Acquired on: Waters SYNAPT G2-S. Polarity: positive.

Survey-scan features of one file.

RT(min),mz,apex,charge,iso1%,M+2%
9.14,716.432,5.0e2,-,-,-
9.14,362.207,4.5e2,-,-,-
9.14,393.207,4.2e2,-,-,-
9.16,344.296,4.3e2,-,-,-
9.21,976.656,7.1e2,-,-,-
9.21,520.329,6.8e2,-,-,-
9.21,273.261,4.8e2,-,-,-
9.21,338.244,4.1e2,-,-,-
9.21,219.187,3.6e2,-,-,-
9.23,648.376,5.2e2,-,-,-
9.23,119.089,3.7e2,-,-,-
9.25,585.283,4.9e2,-,-,-
9.26,307.225,8.7e2,-,-,-
9.28,457.267,6.1e2,-,-,-
9.28,628.881,4.9e2,-,-,-
9.28,157.170,4.7e2,-,-,-
9.30,376.099,5.0e2,-,-,-
9.30,241.235,4.8e2,-,-,-
9.31,161.096,3.8e2,-,-,-
9.35,318.105,8.3e2,-,-,-
9.35,415.246,4.6e2,-,-,-
9.37,445.290,4.8e2,-,-,-
9.38,625.280,7.8e2,-,-,-
9.38,564.355,7.6e2,-,-,-
9.38,540.327,4.0e2,-,-,-
9.38,308.100,3.6e2,-,-,-
9.40,322.236,4.7e2,-,-,-
9.40,669.306,4.4e2,-,-,-
9.40,234.908,3.9e2,-,-,-
9.42,171.149,4.0e2,-,-,-
9.43,177.127,6.2e2,-,-,-
9.43,519.175,5.6e2,-,-,-
9.43,581.252,4.9e2,-,-,-
9.45,172.952,4.5e2,-,-,-
9.48,350.206,4.4e2,-,-,-
9.48,158.013,3.6e2,-,-,-
9.48,389.253,3.5e2,-,-,-
9.50,326.231,5.2e2,-,-,-
9.50,203.150,4.0e2,-,-,-
9.51,672.404,7.6e2,-,-,-
9.51,489.316,5.3e2,-,-,-
9.51,269.185,4.5e2,-,-,-
9.51,353.218,4.4e2,-,-,-
9.53,165.131,4.2e2,-,-,-
9.57,273.261,4.5e2,-,-,-
9.57,363.189,3.7e2,-,-,-
9.58,251.175,1.0e3,-,-,-
9.58,344.227,4.5e2,-,-,-
9.60,127.073,4.7e2,-,-,-
9.60,307.245,4.2e2,-,-,-
9.60,347.312,3.6e2,-,-,-
9.63,376.099,3.9e2,-,-,-
9.67,202.180,5.3e2,-,-,-
9.67,652.406,4.9e2,-,-,-
9.67,438.207,4.5e2,-,-,-
9.67,540.326,4.1e2,-,-,-
9.69,175.118,4.7e2,-,-,-
9.70,400.251,5.8e2,-,-,-
9.70,628.880,4.8e2,-,-,-
9.75,239.148,5.9e2,-,-,-
9.77,822.747,5.4e2,-,-,-
9.77,692.402,5.3e2,-,-,-
9.77,177.127,4.5e2,-,-,-
9.83,399.248,1.3e3,-,-,-
9.83,562.338,6.2e2,-,-,-
9.85,437.204,8.8e2,-,-,-
9.85,338.243,8.0e2,-,-,-
9.85,466.234,7.1e2,-,-,-
9.85,585.286,5.9e2,-,-,-
9.87,300.288,2.3e3,-,-,-
9.87,371.324,1.4e3,-,-,-
9.87,176.875,1.3e3,-,-,-
9.87,399.354,9.1e2,-,-,-
9.87,273.259,7.3e2,-,-,-
9.87,312.252,7.1e2,-,-,-
9.87,499.149,6.8e2,-,-,-
9.87,475.148,4.6e2,-,-,-
9.89,381.249,7.1e3,1,21,13
9.89,409.279,4.5e3,-,-,-
9.89,437.310,1.8e3,-,-,-
9.89,328.318,1.1e3,-,-,-
9.89,264.231,9.7e2,-,-,-
9.89,804.482,9.6e2,-,-,-
9.89,512.411,8.8e2,-,-,-
9.89,499.104,8.1e2,-,-,-
9.89,545.319,6.6e2,-,-,-
9.90,246.221,2.0e3,-,-,-
9.90,310.212,1.1e3,-,-,-
9.90,259.282,9.1e2,-,-,-
9.90,468.386,8.4e2,-,-,-
9.90,848.507,8.1e2,-,-,-
9.90,344.313,7.8e2,-,-,-
9.90,496.416,6.3e2,-,-,-
9.92,457.300,1.2e3,-,-,-
9.92,584.352,8.4e2,-,-,-
9.92,760.455,7.7e2,-,-,-
9.92,1040.623,7.3e2,-,-,-
9.94,964.706,1.3e3,-,-,-
9.94,363.307,7.8e2,-,-,-
9.95,922.412,3.2e3,1,63,-
9.95,1189.772,2.1e3,-,-,-
9.95,612.498,1.5e3,-,-,-
9.95,950.446,1.5e3,-,-,-
9.95,424.280,1.4e3,-,-,-
9.95,788.602,1.4e3,-,-,-
9.95,744.576,1.1e3,-,-,-
9.95,832.630,9.4e2,-,-,-
9.95,545.376,9.0e2,-,-,-
9.95,419.369,8.8e2,-,-,-
9.95,645.461,8.6e2,-,-,-
9.95,765.503,8.3e2,-,-,-
9.97,782.256,3.5e3,1,44,-
9.97,391.281,2.4e3,-,-,-
9.97,1168.846,2.3e3,1,65,-
9.97,593.437,2.0e3,2,64,-
9.97,1145.744,2.0e3,1,57,-
9.97,1101.720,1.9e3,-,-,-
9.97,881.587,1.8e3,-,-,-
9.97,568.473,1.8e3,-,-,-
9.97,837.563,1.6e3,1,56,-
9.97,789.241,1.6e3,-,-,-
9.97,691.261,1.6e3,-,-,-
9.97,524.447,1.6e3,-,-,-
9.97,656.526,1.5e3,-,-,-
9.97,700.553,1.4e3,-,-,-
9.97,284.292,1.4e3,-,-,-
9.97,733.511,1.2e3,-,-,-
9.97,675.257,9.7e2,-,-,-
9.97,527.398,9.7e2,-,-,-
9.97,160.901,9.5e2,-,-,-
9.97,677.457,8.9e2,-,-,-
9.97,887.407,7.6e2,-,-,-
9.99,149.023,8.4e3,-,-,-
9.99,766.262,7.7e3,1,50,12
9.99,794.256,3.9e3,1,44,-
9.99,413.263,3.7e3,1,29,-
9.99,780.242,3.2e3,1,51,-
9.99,328.355,2.9e3,-,-,-
9.99,1080.789,2.7e3,1,57,-
9.99,816.632,2.6e3,1,37,-
9.99,724.216,2.6e3,-,-,-
9.99,831.218,2.5e3,-,-,-
9.99,659.476,2.5e3,2,70,-
9.99,860.659,2.5e3,1,52,-
9.99,615.448,2.3e3,-,-,-
9.99,703.502,2.3e3,2,61,-
9.99,637.462,2.2e3,2,65,-
9.99,948.710,2.2e3,1,52,-
9.99,681.487,2.2e3,2,74,-
9.99,684.555,2.1e3,-,-,-
9.99,1057.693,2.0e3,-,-,-
9.99,1124.815,1.9e3,1,83,-
9.99,571.423,1.9e3,-,-,-
9.99,725.513,1.8e3,2,90,-
9.99,596.504,1.8e3,-,-,-
9.99,374.323,1.8e3,-,-,-
9.99,330.334,1.7e3,-,-,-
9.99,969.642,1.6e3,-,-,-
9.99,356.350,1.6e3,-,-,-
9.99,925.619,1.5e3,1,70,-
9.99,367.107,1.5e3,-,-,-
9.99,769.539,1.3e3,2,69,-
9.99,748.029,1.3e3,-,-,-
9.99,1136.856,1.1e3,-,-,-
9.99,393.295,1.0e3,-,-,-
9.99,362.303,9.9e2,-,-,-
9.99,689.487,9.5e2,-,-,-
9.99,719.446,8.6e2,-,-,-
9.99,617.432,8.5e2,-,-,-
10.01,419.312,7.0e3,1,33,-
10.01,441.294,6.6e3,1,32,-
10.01,411.371,4.2e3,1,40,-
10.01,374.337,2.9e3,-,-,-
10.01,1036.760,2.7e3,1,48,-
10.01,728.582,2.5e3,1,41,-
10.01,364.318,2.4e3,-,-,-
10.01,904.685,2.2e3,-,-,-
10.01,772.607,2.0e3,-,-,-
10.01,127.148,2.0e3,-,-,-
10.01,640.531,2.0e3,-,-,-
10.01,275.162,1.8e3,-,-,-
10.01,552.479,1.6e3,-,-,-
10.01,295.308,1.5e3,-,-,-
10.01,661.459,1.3e3,-,-,-
10.01,400.338,1.3e3,-,-,-
10.01,1194.893,1.2e3,-,-,-
10.01,497.336,1.1e3,-,-,-
10.02,320.292,5.4e3,1,29,-
10.02,318.277,5.3e3,1,32,-
10.02,429.373,4.5e3,-,-,-
10.02,333.056,3.6e3,-,-,-
10.02,403.358,3.5e3,-,-,-
10.02,416.370,2.8e3,1,32,-
10.02,300.324,2.6e3,-,-,-
10.02,298.345,2.5e3,-,-,-
10.02,332.895,2.4e3,-,-,-
10.02,338.259,2.1e3,-,-,-
10.02,376.354,1.7e3,-,-,-
10.02,392.386,1.6e3,-,-,-
10.02,304.706,1.6e3,-,-,-
